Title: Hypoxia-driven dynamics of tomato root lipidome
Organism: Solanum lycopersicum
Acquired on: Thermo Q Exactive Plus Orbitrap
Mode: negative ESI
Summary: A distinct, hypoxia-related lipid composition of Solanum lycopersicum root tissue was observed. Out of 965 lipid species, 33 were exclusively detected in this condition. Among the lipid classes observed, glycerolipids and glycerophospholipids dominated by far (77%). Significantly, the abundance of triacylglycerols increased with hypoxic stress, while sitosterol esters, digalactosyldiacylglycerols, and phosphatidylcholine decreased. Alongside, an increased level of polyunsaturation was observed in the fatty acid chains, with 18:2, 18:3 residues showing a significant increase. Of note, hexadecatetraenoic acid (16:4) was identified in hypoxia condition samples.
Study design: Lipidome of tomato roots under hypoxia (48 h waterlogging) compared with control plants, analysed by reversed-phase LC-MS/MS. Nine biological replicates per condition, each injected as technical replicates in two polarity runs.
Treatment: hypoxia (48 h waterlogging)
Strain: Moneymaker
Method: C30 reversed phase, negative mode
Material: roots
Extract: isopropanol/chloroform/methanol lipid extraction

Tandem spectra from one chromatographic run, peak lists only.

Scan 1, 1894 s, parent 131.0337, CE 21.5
mass | Abund
69.059 | 1.00
87.044 | 0.30
131.034 | 0.18
113.925 | 0.16
69.063 | 0.15
85.065 | 0.12
99.925 | 0.08

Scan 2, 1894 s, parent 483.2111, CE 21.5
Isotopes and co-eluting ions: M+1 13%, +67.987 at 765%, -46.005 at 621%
mass | Abund
69.029 | 1.00
158.975 | 0.28
112.984 | 0.19
310.902 | 0.08
115.920 | 0.08
467.391 | 0.05
127.834 | 0.04
59.012 | 0.04

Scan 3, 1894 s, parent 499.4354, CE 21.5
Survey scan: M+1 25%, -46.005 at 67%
mass | Abund
499.435 | 1.00
112.984 | 0.12
71.087 | 0.07
71.091 | 0.04
407.389 | 0.04
91.020 | 0.02
382.440 | 0.02
135.967 | 0.02
111.922 | 0.02
392.295 | 0.02
61.987 | 0.02
190.237 | 0.02

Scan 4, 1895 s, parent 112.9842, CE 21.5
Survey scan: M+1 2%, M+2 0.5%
mass | Abund
68.994 | 1.00
112.984 | 0.10

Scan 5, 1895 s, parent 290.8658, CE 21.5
mass | Abund
258.876 | 1.00
164.888 | 0.09

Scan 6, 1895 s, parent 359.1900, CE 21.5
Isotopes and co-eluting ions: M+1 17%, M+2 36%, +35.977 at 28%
mass | Abund
233.165 | 1.00
112.984 | 0.46
295.182 | 0.46
138.845 | 0.18

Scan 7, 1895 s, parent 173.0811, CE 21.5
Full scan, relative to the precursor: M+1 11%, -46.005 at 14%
mass | Abund
173.081 | 1.00
111.080 | 0.47
112.984 | 0.17
70.978 | 0.16
59.012 | 0.10
129.091 | 0.07
129.054 | 0.07
127.111 | 0.06
76.957 | 0.06
78.953 | 0.05
155.071 | 0.04
128.940 | 0.03
119.869 | 0.03

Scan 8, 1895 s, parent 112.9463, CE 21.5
mass | Abund
68.994 | 1.00

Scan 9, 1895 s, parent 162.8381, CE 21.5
mass | Abund
162.838 | 1.00
69.081 | 0.49
118.991 | 0.11
119.049 | 0.07
91.021 | 0.03
135.008 | 0.02
156.941 | 0.02

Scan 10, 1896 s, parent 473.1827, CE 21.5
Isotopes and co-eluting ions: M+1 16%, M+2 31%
mass | Abund
112.984 | 1.00
68.994 | 0.12
308.731 | 0.05
164.125 | 0.05
236.260 | 0.04
88.073 | 0.04

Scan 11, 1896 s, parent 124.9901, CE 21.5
mass | Abund
68.937 | 1.00
96.959 | 0.81
124.990 | 0.71
68.941 | 0.59
114.098 | 0.07
78.110 | 0.06

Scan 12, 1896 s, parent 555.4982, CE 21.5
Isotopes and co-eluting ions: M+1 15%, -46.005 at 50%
mass | Abund
555.498 | 1.00
71.088 | 0.04
463.453 | 0.04
71.092 | 0.03
91.021 | 0.03
71.083 | 0.02
93.016 | 0.01
66.033 | 0.01

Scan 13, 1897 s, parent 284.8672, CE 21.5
mass | Abund
252.877 | 1.00
158.889 | 0.11
112.984 | 0.08
284.867 | 0.04

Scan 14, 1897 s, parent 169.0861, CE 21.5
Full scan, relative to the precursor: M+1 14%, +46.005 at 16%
mass | Abund
125.096 | 1.00
169.086 | 0.46
70.976 | 0.27
125.059 | 0.14
97.064 | 0.14
134.864 | 0.08
123.080 | 0.06
71.049 | 0.06

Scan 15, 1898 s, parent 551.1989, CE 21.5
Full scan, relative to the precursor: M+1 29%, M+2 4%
mass | Abund
112.984 | 1.00
68.994 | 0.10

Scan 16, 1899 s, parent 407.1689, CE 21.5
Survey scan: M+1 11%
mass | Abund
112.984 | 1.00
70.073 | 0.17
70.069 | 0.06
68.994 | 0.06

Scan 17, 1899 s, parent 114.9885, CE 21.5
mass | Abund
68.994 | 1.00
99.924 | 0.45
69.957 | 0.34
69.962 | 0.11
97.930 | 0.09
71.012 | 0.09
114.988 | 0.08
69.998 | 0.06

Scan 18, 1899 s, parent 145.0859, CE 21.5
mass | Abund
115.919 | 1.00
100.932 | 0.34
101.059 | 0.26
83.049 | 0.23
145.086 | 0.17
99.080 | 0.13
116.919 | 0.11
71.089 | 0.07
71.092 | 0.06
71.085 | 0.06
116.927 | 0.05
101.932 | 0.04

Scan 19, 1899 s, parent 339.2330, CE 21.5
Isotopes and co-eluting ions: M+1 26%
mass | Abund
339.233 | 1.00
163.111 | 0.04

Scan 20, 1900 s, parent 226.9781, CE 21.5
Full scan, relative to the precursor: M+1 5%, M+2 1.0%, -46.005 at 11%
mass | Abund
112.984 | 1.00
68.994 | 0.09

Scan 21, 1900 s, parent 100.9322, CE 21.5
mass | Abund
100.932 | 1.00
57.033 | 0.03
53.004 | 0.02

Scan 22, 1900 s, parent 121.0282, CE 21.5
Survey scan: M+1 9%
mass | Abund
121.028 | 1.00
61.987 | 0.04
94.029 | 0.04

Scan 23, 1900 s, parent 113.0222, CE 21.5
mass | Abund
68.994 | 1.00

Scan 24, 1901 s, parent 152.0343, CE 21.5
mass | Abund
152.034 | 1.00
71.084 | 0.07
71.089 | 0.05
122.036 | 0.04
71.092 | 0.04
109.028 | 0.03
109.065 | 0.03
108.044 | 0.03
117.003 | 0.02
51.021 | 0.02
61.998 | 0.02
88.067 | 0.02
108.029 | 0.02

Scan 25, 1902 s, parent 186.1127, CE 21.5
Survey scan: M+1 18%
mass | Abund
186.113 | 1.00
125.096 | 0.61
158.892 | 0.21
142.897 | 0.12
112.985 | 0.04
99.924 | 0.04
148.865 | 0.03
70.916 | 0.03

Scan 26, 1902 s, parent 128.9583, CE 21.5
mass | Abund
85.028 | 1.00
61.987 | 0.37

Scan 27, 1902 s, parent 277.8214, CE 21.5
mass | Abund
183.834 | 1.00
277.821 | 0.99
70.039 | 0.25
70.043 | 0.18
112.984 | 0.15
101.060 | 0.05
185.018 | 0.05
138.958 | 0.05
266.327 | 0.04
99.082 | 0.04
243.202 | 0.04

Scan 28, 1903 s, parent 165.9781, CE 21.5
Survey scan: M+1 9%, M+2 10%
mass | Abund
165.978 | 1.00
57.974 | 0.01
134.006 | 0.01

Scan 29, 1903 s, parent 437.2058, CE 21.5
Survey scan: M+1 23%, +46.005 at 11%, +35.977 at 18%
mass | Abund
112.984 | 1.00
68.994 | 0.09

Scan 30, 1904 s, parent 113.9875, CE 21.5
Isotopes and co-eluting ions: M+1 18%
mass | Abund
68.994 | 1.00
69.998 | 0.77
113.988 | 0.16
59.049 | 0.06

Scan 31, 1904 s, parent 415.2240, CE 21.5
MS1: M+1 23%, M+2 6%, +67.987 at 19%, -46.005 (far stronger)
mass | Abund
112.984 | 1.00
212.910 | 0.97
372.012 | 0.86
340.264 | 0.83
213.913 | 0.80
199.850 | 0.78
141.890 | 0.77
82.906 | 0.73

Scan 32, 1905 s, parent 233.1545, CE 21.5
mass | Abund
233.152 | 1.00
138.999 | 0.31
201.940 | 0.17
200.940 | 0.13
112.984 | 0.11
188.942 | 0.08
159.893 | 0.05
200.865 | 0.04
157.884 | 0.04
158.893 | 0.04
201.864 | 0.03
176.941 | 0.02
158.883 | 0.02
100.925 | 0.02
137.003 | 0.01
144.951 | 0.01
159.066 | 0.01

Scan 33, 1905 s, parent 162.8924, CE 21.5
mass | Abund
162.893 | 1.00
118.991 | 0.06
119.049 | 0.05
91.021 | 0.03
150.196 | 0.01

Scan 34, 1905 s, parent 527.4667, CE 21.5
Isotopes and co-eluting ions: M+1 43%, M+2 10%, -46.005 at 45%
mass | Abund
527.466 | 1.00
241.913 | 0.08
212.910 | 0.06
435.421 | 0.04
112.984 | 0.04
115.919 | 0.03
199.850 | 0.02
91.021 | 0.02
93.017 | 0.01
215.935 | 0.01
513.201 | 0.01
186.798 | 0.01
71.021 | 0.01
282.752 | 0.01
79.960 | 0.01

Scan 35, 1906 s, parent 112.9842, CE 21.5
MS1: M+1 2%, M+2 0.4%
mass | Abund
68.994 | 1.00
112.984 | 0.10

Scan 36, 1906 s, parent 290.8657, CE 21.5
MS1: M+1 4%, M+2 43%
mass | Abund
258.876 | 1.00
164.888 | 0.11

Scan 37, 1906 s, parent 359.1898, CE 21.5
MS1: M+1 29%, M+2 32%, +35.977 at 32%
mass | Abund
233.166 | 1.00
112.984 | 0.60
295.181 | 0.57
351.323 | 0.25
303.878 | 0.24
151.863 | 0.24
245.747 | 0.23
114.875 | 0.22
353.715 | 0.22
108.125 | 0.19

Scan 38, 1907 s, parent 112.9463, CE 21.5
mass | Abund
68.994 | 1.00

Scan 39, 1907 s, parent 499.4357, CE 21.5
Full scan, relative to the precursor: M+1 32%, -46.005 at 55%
mass | Abund
499.435 | 1.00
112.984 | 0.10
407.390 | 0.06
91.021 | 0.02
83.978 | 0.02
157.838 | 0.02
112.991 | 0.01

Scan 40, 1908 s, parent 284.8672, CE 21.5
mass | Abund
252.877 | 1.00
158.890 | 0.11
112.984 | 0.07

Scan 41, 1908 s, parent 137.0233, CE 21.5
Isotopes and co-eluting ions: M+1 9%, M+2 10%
mass | Abund
93.033 | 1.00
137.023 | 0.81
108.020 | 0.22
93.044 | 0.15

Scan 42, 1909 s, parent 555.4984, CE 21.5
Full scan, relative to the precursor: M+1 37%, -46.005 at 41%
mass | Abund
555.498 | 1.00
463.453 | 0.05
91.021 | 0.03
112.984 | 0.02
324.943 | 0.02
444.046 | 0.02
423.518 | 0.01
239.150 | 0.01

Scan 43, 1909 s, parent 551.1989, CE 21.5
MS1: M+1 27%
mass | Abund
112.984 | 1.00
68.994 | 0.10

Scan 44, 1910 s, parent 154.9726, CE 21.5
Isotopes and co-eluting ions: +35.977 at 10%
mass | Abund
112.984 | 1.00
60.986 | 0.28
68.994 | 0.19
58.990 | 0.13
70.071 | 0.07

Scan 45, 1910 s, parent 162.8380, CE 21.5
mass | Abund
162.838 | 1.00
70.978 | 0.14
118.991 | 0.14
119.049 | 0.06
91.021 | 0.04
71.013 | 0.03
54.039 | 0.03
68.900 | 0.02

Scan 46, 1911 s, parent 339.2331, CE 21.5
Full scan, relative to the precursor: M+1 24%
mass | Abund
339.233 | 1.00
163.111 | 0.04

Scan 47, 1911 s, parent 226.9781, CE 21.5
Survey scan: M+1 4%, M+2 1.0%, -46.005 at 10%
mass | Abund
112.984 | 1.00
68.994 | 0.07

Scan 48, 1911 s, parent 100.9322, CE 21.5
mass | Abund
100.932 | 1.00
64.034 | 0.03
96.939 | 0.02
57.033 | 0.02

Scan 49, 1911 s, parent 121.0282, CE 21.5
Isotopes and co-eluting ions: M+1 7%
mass | Abund
121.028 | 1.00
94.028 | 0.05
57.058 | 0.02

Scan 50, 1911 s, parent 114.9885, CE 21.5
mass | Abund
68.994 | 1.00
99.924 | 0.34
71.012 | 0.11
114.988 | 0.11
97.930 | 0.08
71.048 | 0.05

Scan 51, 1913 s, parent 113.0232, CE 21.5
mass | Abund
68.994 | 1.00

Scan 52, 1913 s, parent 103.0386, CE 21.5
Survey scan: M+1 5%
mass | Abund
57.033 | 1.00
103.039 | 0.28
59.049 | 0.24

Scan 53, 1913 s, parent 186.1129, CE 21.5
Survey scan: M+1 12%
mass | Abund
186.113 | 1.00
125.096 | 0.53
158.892 | 0.21
71.067 | 0.12
142.897 | 0.12
112.984 | 0.05
99.924 | 0.03
59.013 | 0.03
169.177 | 0.02

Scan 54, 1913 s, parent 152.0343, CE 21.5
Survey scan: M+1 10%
mass | Abund
152.034 | 1.00
122.036 | 0.04
109.027 | 0.03
108.044 | 0.02
108.993 | 0.02

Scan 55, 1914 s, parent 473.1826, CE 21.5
mass | Abund
112.984 | 1.00
71.088 | 0.14
68.994 | 0.12
71.092 | 0.10
71.083 | 0.07
420.463 | 0.06
316.374 | 0.05
279.142 | 0.04
74.915 | 0.04
77.006 | 0.04

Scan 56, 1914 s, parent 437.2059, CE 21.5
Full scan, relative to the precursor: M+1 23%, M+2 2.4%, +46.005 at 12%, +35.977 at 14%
mass | Abund
112.984 | 1.00
68.994 | 0.10

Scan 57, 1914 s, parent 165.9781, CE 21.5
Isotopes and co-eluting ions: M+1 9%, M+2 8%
mass | Abund
165.978 | 1.00
134.005 | 0.01
122.031 | 0.01
57.974 | 0.01

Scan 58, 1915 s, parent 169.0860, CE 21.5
mass | Abund
125.096 | 1.00
169.086 | 0.48
69.957 | 0.41
69.962 | 0.17
125.059 | 0.13
97.065 | 0.10
134.864 | 0.08
151.995 | 0.06

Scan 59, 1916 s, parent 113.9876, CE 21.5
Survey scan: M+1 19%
mass | Abund
68.994 | 1.00
69.998 | 0.88
113.988 | 0.18
59.049 | 0.06
57.033 | 0.05

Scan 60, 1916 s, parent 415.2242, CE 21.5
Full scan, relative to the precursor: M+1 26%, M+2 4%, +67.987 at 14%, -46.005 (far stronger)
mass | Abund
69.664 | 1.00
122.230 | 0.10
279.324 | 0.09
97.265 | 0.09
231.576 | 0.08
204.040 | 0.08
146.672 | 0.08
190.249 | 0.07
154.428 | 0.07
